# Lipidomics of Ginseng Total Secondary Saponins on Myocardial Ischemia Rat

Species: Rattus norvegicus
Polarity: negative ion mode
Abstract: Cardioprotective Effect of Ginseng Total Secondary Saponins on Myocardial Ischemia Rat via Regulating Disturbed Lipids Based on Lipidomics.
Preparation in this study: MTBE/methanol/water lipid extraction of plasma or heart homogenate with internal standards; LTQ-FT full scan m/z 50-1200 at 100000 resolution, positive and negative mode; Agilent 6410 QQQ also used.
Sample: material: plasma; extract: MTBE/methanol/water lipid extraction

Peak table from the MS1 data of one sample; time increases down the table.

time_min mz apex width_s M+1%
11.29 862.488 6.0e3 4 -
11.29 853.463 2.9e3 4 -
11.31 637.350 7.0e3 5 -
11.31 664.368 6.5e3 5 -
11.31 601.373 5.8e3 4 -
11.31 1159.794 4.8e3 4 -
11.31 715.366 3.4e3 4 -
11.53 763.561 4.4e3 7 -
11.54 568.363 2.0e3 20 -
11.56 791.490 1.9e3 7 -
11.62 804.474 3.6e3 5 -
11.62 857.520 2.9e3 4 -
11.62 768.496 2.5e3 8 -
11.71 740.446 1.3e3 11 -
11.73 838.594 3.6e3 12 -
11.73 872.547 3.2e3 5 -
11.73 883.538 1.8e3 5 -
11.74 838.519 4.1e3 5 -
11.74 769.502 4.0e3 4 -
11.74 713.515 1.7e3 12 -
11.74 713.413 1.1e3 8 -
11.74 826.489 1.0e3 9 -
11.76 743.397 6.7e3 4 42
11.76 752.454 5.6e3 4 -
11.76 505.353 4.4e3 7 -
11.76 826.515 3.0e3 5 -
11.76 503.372 2.9e3 7 -
11.76 713.442 2.6e3 9 -
11.76 740.459 2.2e3 11 67
11.76 555.443 1.8e3 7 -
11.76 853.529 1.8e3 9 -
11.76 836.565 1.5e3 16 -
11.76 826.601 1.4e3 9 -
11.76 713.526 1.4e3 5 -
11.76 826.615 1.2e3 12 -
11.76 713.453 1.1e3 10 -
11.78 822.530 4.0e3 4 -
11.78 814.517 2.9e3 5 -
11.80 413.279 5.7e3 9 39
11.80 949.673 4.7e3 44 72
